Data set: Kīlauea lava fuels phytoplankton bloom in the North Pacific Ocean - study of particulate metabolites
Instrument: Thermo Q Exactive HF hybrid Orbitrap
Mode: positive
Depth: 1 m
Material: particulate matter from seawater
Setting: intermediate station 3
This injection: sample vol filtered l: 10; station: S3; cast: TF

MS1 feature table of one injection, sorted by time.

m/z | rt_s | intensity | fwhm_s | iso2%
102.092 | 589 | 7.5e4 | 6 | -
111.021 | 589 | 5.1e5 | 27 | -
156.991 | 590 | 1.6e5 | 2 | -
95.050 | 590 | 1.4e5 | 4 | -
224.971 | 590 | 4.3e4 | 21 | -
225.030 | 591 | 2.2e5 | 493 | -
325.880 | 591 | 9.2e4 | 276 | -
112.038 | 591 | 3.6e4 | 10 | -
141.983 | 592 | 4.3e4 | 8 | -
183.989 | 592 | 4.2e4 | 9 | -
99.014 | 592 | 3.7e4 | 5 | -
92.037 | 592 | 2.7e5 | 109 | -
157.987 | 593 | 4.2e4 | 11 | -
179.143 | 593 | 3.6e4 | 4 | -
280.191 | 593 | 1.9e5 | 3 | -
102.042 | 593 | 8.3e4 | 7 | -
197.020 | 593 | 6.5e4 | 61 | -
122.557 | 593 | 4.2e4 | 7 | -
102.092 | 594 | 6.8e4 | 3 | -
222.592 | 594 | 5.9e4 | 8 | -
267.172 | 594 | 3.7e4 | 4 | -
190.058 | 594 | 3.6e4 | 37 | -
188.563 | 594 | 1.7e5 | 6 | -
156.991 | 595 | 1.7e5 | 6 | -
124.041 | 595 | 1.4e5 | 7 | -
209.077 | 595 | 8.9e4 | 27 | -
200.201 | 595 | 4.3e4 | 3 | -
101.769 | 595 | 3.8e4 | 5 | -
99.014 | 595 | 3.8e4 | 4 | -
102.301 | 595 | 3.8e4 | 14 | -
317.940 | 595 | 6.4e4 | 155 | -
111.522 | 595 | 5.3e4 | 22 | -
141.983 | 596 | 3.9e4 | 5 | -
111.024 | 597 | 3.8e4 | 5 | -
156.991 | 598 | 1.7e5 | 2 | -
200.991 | 598 | 4.2e4 | 12 | -
102.092 | 598 | 8.2e4 | 4 | -
328.837 | 598 | 5.7e4 | 126 | -
156.991 | 599 | 1.7e5 | 3 | -
295.190 | 599 | 4.9e4 | 3 | -
277.180 | 599 | 4.5e4 | 3 | -
102.042 | 599 | 4.6e4 | 5 | -
141.984 | 600 | 3.7e4 | 3 | -
274.036 | 601 | 4.5e4 | 4 | -
188.563 | 601 | 1.5e5 | 5 | -
102.092 | 602 | 5.8e4 | 3 | -
302.305 | 602 | 2.0e5 | 4 | -
315.196 | 602 | 6.0e4 | 2 | -
111.522 | 602 | 5.2e4 | 18 | -
117.028 | 602 | 4.6e4 | 12 | -
141.983 | 603 | 3.7e4 | 2 | -
102.027 | 603 | 5.4e4 | 2 | -
276.989 | 603 | 4.0e4 | 5 | -
109.023 | 603 | 5.3e5 | 546 | -
131.035 | 604 | 4.9e4 | 11 | -
207.124 | 604 | 3.7e4 | 12 | -
183.989 | 604 | 5.0e4 | 26 | -
156.991 | 605 | 1.6e5 | 3 | -
102.042 | 605 | 6.8e4 | 3 | -
258.279 | 605 | 3.9e4 | 3 | -
150.027 | 605 | 3.6e4 | 4 | -
279.159 | 605 | 1.3e5 | 4 | -
169.009 | 605 | 6.3e4 | 31 | -
95.050 | 606 | 1.5e5 | 14 | -
307.911 | 606 | 1.2e5 | 338 | -
155.107 | 607 | 9.8e4 | 3 | -
129.555 | 607 | 7.4e4 | 127 | -
223.206 | 607 | 5.0e4 | 3 | -
269.211 | 607 | 2.3e5 | 3 | -
222.593 | 607 | 6.0e4 | 8 | -
251.201 | 607 | 4.8e4 | 4 | -
124.041 | 608 | 1.3e5 | 52 | -
105.045 | 608 | 7.6e4 | 81 | -
349.214 | 608 | 4.0e4 | 3 | -
102.026 | 609 | 4.9e4 | 8 | -
141.983 | 609 | 4.6e4 | 6 | -
102.092 | 609 | 7.4e4 | 7 | -
200.991 | 610 | 4.4e4 | 22 | -
102.301 | 610 | 3.7e4 | 6 | -
188.563 | 610 | 1.9e5 | 5 | -
102.043 | 610 | 5.1e4 | 11 | -
156.991 | 611 | 1.4e5 | 2 | -
258.279 | 612 | 1.6e5 | 3 | -
342.192 | 612 | 4.6e4 | 4 | -
111.021 | 612 | 4.7e5 | 2 | -
188.563 | 612 | 1.9e5 | 4 | -
102.092 | 612 | 7.1e4 | 3 | -
114.017 | 612 | 3.6e4 | 5 | -
307.227 | 613 | 6.2e4 | 3 | -
325.237 | 613 | 1.2e5 | 3 | -
222.593 | 613 | 5.8e4 | 1 | -
156.991 | 613 | 1.5e5 | 2 | -
221.117 | 615 | 3.0e5 | 3 | -
165.055 | 615 | 8.4e4 | 2 | -
259.169 | 615 | 8.4e4 | 3 | -
203.107 | 615 | 4.8e4 | 3 | -
141.983 | 615 | 4.3e4 | 3 | -
111.023 | 615 | 3.5e4 | 4 | -
147.044 | 615 | 1.6e5 | 3 | -
219.607 | 615 | 6.6e4 | 3 | -
240.120 | 615 | 5.1e4 | 2 | -
141.983 | 617 | 3.8e4 | 7 | -
188.563 | 617 | 1.6e5 | 4 | -
102.301 | 617 | 3.8e4 | 3 | -
101.769 | 617 | 3.6e4 | 3 | -
123.041 | 617 | 9.0e5 | 9 | -
102.092 | 617 | 7.4e4 | 8 | -
131.035 | 617 | 4.5e4 | 8 | -
111.522 | 617 | 4.3e4 | 7 | -
399.251 | 618 | 8.0e4 | 4 | -
102.027 | 618 | 8.5e4 | 9 | -
102.041 | 618 | 7.3e4 | 4 | -
144.995 | 618 | 4.1e4 | 2 | -
122.557 | 618 | 4.1e4 | 7 | -
222.592 | 618 | 5.6e4 | 7 | -
305.269 | 619 | 4.8e4 | 4 | -
111.021 | 619 | 4.7e5 | 11 | -
322.295 | 619 | 6.2e4 | 4 | -
327.251 | 619 | 4.8e4 | 3 | -
156.991 | 619 | 1.8e5 | 2 | -
261.243 | 620 | 4.6e4 | 3 | -
292.959 | 620 | 5.4e4 | 173 | -
188.563 | 620 | 1.5e5 | 5 | -
131.035 | 620 | 3.8e4 | 6 | -
163.075 | 621 | 7.8e4 | 4 | -
123.041 | 622 | 8.3e5 | 3 | -
156.991 | 622 | 1.5e5 | 4 | -
222.592 | 622 | 5.9e4 | 11 | -
90.009 | 622 | 4.0e4 | 13 | -
102.026 | 622 | 4.9e4 | 3 | -
141.983 | 622 | 3.5e4 | 6 | -
293.175 | 623 | 9.8e4 | 3 | -
188.563 | 624 | 1.4e5 | 4 | -
271.227 | 624 | 6.4e4 | 4 | -
222.594 | 625 | 3.6e4 | 3 | -
102.092 | 625 | 7.1e4 | 4 | -
156.991 | 626 | 1.5e5 | 4 | -
101.980 | 626 | 3.6e4 | 26 | -
194.022 | 627 | 6.9e4 | 294 | -
123.041 | 627 | 9.0e5 | 4 | -
209.037 | 627 | 4.9e4 | 32 | -
131.035 | 628 | 4.4e4 | 2 | -
249.185 | 628 | 1.8e5 | 4 | -
102.092 | 629 | 8.4e4 | 7 | -
111.021 | 629 | 4.5e5 | 11 | -
102.041 | 629 | 7.8e4 | 10 | -
102.027 | 629 | 7.6e4 | 5 | -
122.539 | 629 | 4.8e4 | 4 | -
144.995 | 629 | 4.5e4 | 8 | -
144.971 | 629 | 4.1e4 | 3 | -
200.991 | 629 | 3.7e4 | 4 | -
242.284 | 630 | 2.3e5 | 4 | -
321.243 | 630 | 2.9e5 | 3 | -
399.123 | 630 | 3.6e4 | 4 | -
235.169 | 630 | 5.1e5 | 3 | -
188.563 | 630 | 1.8e5 | 3 | -
111.522 | 630 | 5.2e4 | 12 | -
141.984 | 630 | 4.2e4 | 7 | -
319.937 | 631 | 4.4e4 | 102 | -
101.769 | 631 | 3.6e4 | 4 | -
222.592 | 631 | 6.2e4 | 5 | -
209.077 | 631 | 9.4e4 | 26 | -
122.557 | 632 | 4.5e4 | 6 | -
237.020 | 632 | 3.5e4 | 66 | -
212.032 | 632 | 9.0e4 | 356 | -
316.321 | 632 | 9.6e4 | 3 | -
131.035 | 632 | 4.2e4 | 8 | -
215.089 | 633 | 9.9e4 | 61 | -
188.563 | 633 | 1.9e5 | 6 | -
327.078 | 634 | 4.0e5 | 3 | -
326.197 | 635 | 6.8e4 | 3 | -
122.557 | 635 | 4.8e4 | 11 | -
200.991 | 635 | 3.8e4 | 10 | -
102.027 | 635 | 7.1e4 | 2 | -
126.542 | 635 | 5.6e4 | 37 | -
123.046 | 635 | 3.0e5 | 360 | -
102.092 | 636 | 9.3e4 | 3 | -
156.991 | 636 | 1.5e5 | 6 | -
102.092 | 637 | 7.7e4 | 5 | -
169.009 | 637 | 5.7e4 | 27 | -
321.243 | 637 | 2.4e5 | 3 | -
316.321 | 637 | 1.0e5 | 3 | -
144.995 | 638 | 4.2e4 | 6 | -
95.050 | 638 | 1.3e5 | 19 | -
222.593 | 638 | 6.1e4 | 7 | -
102.027 | 639 | 7.4e4 | 4 | -
188.563 | 639 | 1.7e5 | 2 | -
131.035 | 640 | 4.1e4 | 15 | -
156.984 | 640 | 7.2e5 | 656 | -
156.991 | 640 | 1.5e5 | 16 | -
163.075 | 641 | 4.7e5 | 7 | -
388.212 | 641 | 5.8e4 | 5 | -
365.136 | 641 | 1.8e5 | 6 | -
181.048 | 641 | 1.7e5 | 225 | -
188.563 | 641 | 1.6e5 | 2 | -
105.034 | 641 | 9.1e4 | 5 | -
343.154 | 642 | 2.1e5 | 5 | -
276.913 | 642 | 1.5e5 | 434 | -
360.181 | 642 | 1.5e5 | 6 | -
141.983 | 642 | 4.3e4 | 10 | -
324.843 | 642 | 8.7e4 | 321 | -
122.557 | 642 | 4.3e4 | 6 | -
123.041 | 643 | 9.0e5 | 2 | -
277.180 | 643 | 8.8e4 | 4 | -
102.028 | 643 | 7.6e4 | 3 | -
122.539 | 643 | 4.4e4 | 2 | -
279.159 | 644 | 2.3e5 | 7 | -
327.877 | 644 | 3.9e4 | 51 | -
141.983 | 644 | 3.6e4 | 3 | -
102.092 | 645 | 8.9e4 | 9 | -
475.298 | 645 | 4.8e4 | 3 | -
336.311 | 645 | 4.2e4 | 3 | -
102.026 | 646 | 6.4e4 | 22 | -
102.041 | 646 | 6.3e4 | 3 | -
183.989 | 646 | 4.5e4 | 5 | -
141.984 | 646 | 3.7e4 | 2 | -
144.996 | 646 | 3.7e4 | 9 | -
144.968 | 646 | 3.6e4 | 50 | -
123.041 | 646 | 8.7e5 | 6 | -
275.258 | 646 | 7.3e4 | 3 | -
173.960 | 647 | 3.9e4 | 11 | -
201.011 | 647 | 5.9e4 | 314 | -
188.564 | 648 | 1.5e5 | 15 | -
141.984 | 648 | 4.5e4 | 8 | -
174.034 | 649 | 7.7e4 | 265 | -
113.017 | 649 | 4.0e4 | 32 | -
278.910 | 650 | 1.0e5 | 350 | -
200.991 | 650 | 3.5e4 | 4 | -
103.956 | 650 | 2.1e5 | 90 | -
202.004 | 651 | 6.7e4 | 297 | -
183.988 | 651 | 4.0e4 | 2 | -
111.021 | 651 | 4.6e5 | 28 | -
123.041 | 652 | 8.9e5 | 3 | -
102.027 | 652 | 7.7e4 | 2 | -
197.020 | 653 | 6.9e4 | 42 | -
102.092 | 653 | 8.0e4 | 4 | -
124.041 | 654 | 1.1e5 | 8 | -
111.522 | 654 | 5.2e4 | 23 | -
323.883 | 655 | 1.2e5 | 294 | -
102.042 | 655 | 5.8e4 | 6 | -
122.558 | 655 | 3.6e4 | 4 | -
232.170 | 656 | 5.7e4 | 4 | -
326.840 | 656 | 1.1e5 | 345 | -
222.593 | 656 | 5.8e4 | 7 | -
111.538 | 657 | 4.6e4 | 16 | -
156.991 | 657 | 1.5e5 | 8 | -
200.991 | 657 | 4.4e4 | 11 | -
91.055 | 658 | 5.2e5 | 3 | -
190.050 | 658 | 2.2e5 | 4 | -
335.126 | 658 | 2.1e5 | 3 | -
102.028 | 658 | 8.4e4 | 6 | -
121.029 | 658 | 5.5e4 | 3 | -
397.096 | 658 | 4.9e4 | 3 | -
205.086 | 658 | 1.8e5 | 3 | -
358.202 | 658 | 1.7e5 | 3 | -
343.097 | 658 | 5.2e4 | 3 | -
438.379 | 658 | 5.2e4 | 3 | -
330.170 | 658 | 4.3e4 | 3 | -
122.539 | 658 | 5.0e4 | 5 | -
123.041 | 659 | 8.9e5 | 6 | -
147.031 | 659 | 3.9e5 | 482 | -
519.220 | 659 | 6.2e4 | 6 | -
554.257 | 659 | 5.4e4 | 7 | -
146.519 | 659 | 5.0e4 | 5 | -
394.353 | 660 | 6.2e4 | 4 | -
141.984 | 660 | 4.0e4 | 2 | -
131.035 | 660 | 4.6e4 | 10 | -
129.040 | 661 | 5.0e4 | 123 | -
141.983 | 661 | 3.6e4 | 5 | -
102.092 | 661 | 8.6e4 | 7 | -
350.327 | 661 | 4.5e4 | 6 | -
355.282 | 661 | 4.1e4 | 7 | -
183.989 | 661 | 4.4e4 | 13 | -
95.050 | 662 | 1.1e5 | 9 | -
105.045 | 662 | 8.2e4 | 56 | -
188.563 | 662 | 1.2e5 | 2 | -
102.042 | 663 | 6.3e4 | 4 | -
102.092 | 663 | 7.3e4 | 5 | -
108.023 | 663 | 6.6e4 | 24 | -
122.538 | 664 | 3.8e4 | 2 | -
110.521 | 664 | 2.1e5 | 439 | -
330.337 | 664 | 1.2e5 | 4 | -
102.027 | 664 | 7.3e4 | 8 | -
188.563 | 664 | 1.3e5 | 3 | -
95.050 | 665 | 1.0e5 | 10 | -
123.545 | 666 | 1.3e5 | 270 | -
102.042 | 667 | 6.1e4 | 5 | -
144.995 | 667 | 3.7e4 | 5 | -
156.991 | 667 | 1.5e5 | 3 | -
124.041 | 667 | 1.1e5 | 15 | -
200.991 | 668 | 3.5e4 | 3 | -
123.041 | 668 | 8.4e5 | 8 | -
222.592 | 668 | 5.7e4 | 22 | -
111.522 | 668 | 4.3e4 | 4 | -
215.980 | 669 | 3.1e5 | 323 | -
200.991 | 669 | 3.7e4 | 6 | -
188.563 | 669 | 1.3e5 | 4 | -
183.988 | 669 | 3.8e4 | 4 | -
102.028 | 670 | 7.3e4 | 4 | -
141.984 | 670 | 4.1e4 | 5 | -
102.042 | 670 | 5.8e4 | 6 | -
195.032 | 670 | 5.1e4 | 105 | -
103.956 | 671 | 2.0e5 | 21 | -
109.522 | 671 | 2.2e5 | 69 | -
101.769 | 671 | 3.7e4 | 5 | -
188.563 | 672 | 1.1e5 | 3 | -
147.984 | 672 | 3.0e5 | 300 | -
156.991 | 672 | 1.5e5 | 6 | -
183.989 | 673 | 3.7e4 | 5 | -
102.092 | 673 | 8.5e4 | 5 | -
131.035 | 673 | 4.5e4 | 11 | -
111.522 | 674 | 4.6e4 | 13 | -
113.017 | 674 | 3.9e4 | 29 | -
102.027 | 674 | 5.4e4 | 5 | -
124.041 | 675 | 1.1e5 | 4 | -
169.009 | 675 | 5.8e4 | 67 | -
141.984 | 675 | 3.8e4 | 7 | -
125.045 | 676 | 5.4e4 | 10 | -
299.258 | 676 | 6.6e4 | 7 | -
123.041 | 677 | 8.0e5 | 4 | -
122.557 | 677 | 4.1e4 | 3 | -
102.027 | 678 | 8.0e4 | 5 | -
122.538 | 678 | 4.7e4 | 4 | -
144.971 | 678 | 4.2e4 | 4 | -
188.563 | 679 | 1.3e5 | 16 | -
111.538 | 679 | 4.5e4 | 15 | -
452.395 | 680 | 7.1e4 | 4 | -
293.930 | 680 | 5.4e4 | 26 | -
131.035 | 680 | 4.8e4 | 6 | -
123.041 | 681 | 8.6e5 | 17 | -
111.021 | 681 | 6.3e5 | 21 | -
156.991 | 681 | 1.7e5 | 9 | -
141.984 | 681 | 5.0e4 | 5 | -
99.014 | 681 | 3.6e4 | 6 | -
152.995 | 681 | 2.4e5 | 137 | -
102.092 | 682 | 8.1e4 | 6 | -
391.342 | 682 | 6.6e4 | 5 | -
413.324 | 682 | 5.6e4 | 4 | -
408.369 | 682 | 1.3e5 | 4 | -
102.041 | 683 | 7.0e4 | 3 | -
122.558 | 683 | 4.0e4 | 6 | -
369.298 | 684 | 5.3e4 | 5 | -
364.342 | 684 | 6.1e4 | 5 | -
114.017 | 684 | 3.8e4 | 5 | -
95.050 | 685 | 9.7e4 | 40 | -
131.035 | 685 | 4.2e4 | 5 | -
222.593 | 685 | 5.6e4 | 10 | -
403.233 | 685 | 3.9e4 | 3 | -
309.908 | 686 | 1.1e5 | 312 | -
156.991 | 686 | 1.3e5 | 3 | -
102.092 | 686 | 7.6e4 | 1 | -
102.027 | 686 | 6.7e4 | 5 | -
102.092 | 688 | 8.5e4 | 6 | -
369.125 | 688 | 3.7e4 | 4 | -
102.041 | 688 | 8.1e4 | 6 | -
218.157 | 690 | 4.6e4 | 10 | -
123.547 | 690 | 4.8e4 | 9 | -
313.274 | 690 | 6.5e4 | 3 | -
246.659 | 691 | 1.7e5 | 3 | -
156.991 | 691 | 1.4e5 | 6 | -
331.284 | 691 | 1.3e5 | 3 | -
226.146 | 691 | 1.1e5 | 3 | -
124.041 | 691 | 1.0e5 | 13 | -
415.237 | 691 | 5.9e4 | 3 | -
340.816 | 691 | 5.0e4 | 127 | -
197.020 | 691 | 5.6e4 | 7 | -
111.522 | 691 | 4.7e4 | 17 | -
111.538 | 691 | 4.0e4 | 2 | -
188.563 | 691 | 1.1e5 | 3 | -
130.522 | 692 | 1.2e5 | 248 | -
466.411 | 692 | 4.7e4 | 3 | -
141.984 | 692 | 4.5e4 | 8 | -
111.021 | 693 | 4.7e5 | 7 | -
144.996 | 693 | 3.6e4 | 8 | -
141.984 | 694 | 3.7e4 | 3 | -
124.041 | 695 | 1.1e5 | 6 | -
102.092 | 695 | 8.4e4 | 8 | -
102.042 | 695 | 6.7e4 | 11 | -
188.563 | 696 | 1.3e5 | 5 | -
156.991 | 697 | 1.3e5 | 5 | -
448.291 | 697 | 3.5e4 | 3 | -
197.020 | 698 | 5.7e4 | 40 | -
324.326 | 698 | 5.6e4 | 3 | -
111.538 | 699 | 4.3e4 | 9 | -
91.030 | 699 | 1.2e5 | 186 | -
156.991 | 700 | 1.4e5 | 2 | -
222.593 | 700 | 5.5e4 | 27 | -
141.984 | 701 | 3.7e4 | 4 | -
111.021 | 702 | 4.7e5 | 8 | -
124.041 | 702 | 1.0e5 | 13 | -
102.041 | 702 | 6.3e4 | 8 | -
122.557 | 702 | 4.0e4 | 11 | -
144.994 | 702 | 4.0e4 | 4 | -
111.522 | 702 | 4.1e4 | 7 | -
113.518 | 702 | 3.8e4 | 1 | -
102.092 | 703 | 9.4e4 | 2 | -
256.264 | 703 | 2.4e5 | 3 | -
147.984 | 703 | 2.8e5 | 10 | -
284.295 | 703 | 4.9e4 | 3 | -
199.988 | 704 | 5.2e5 | 37 | -
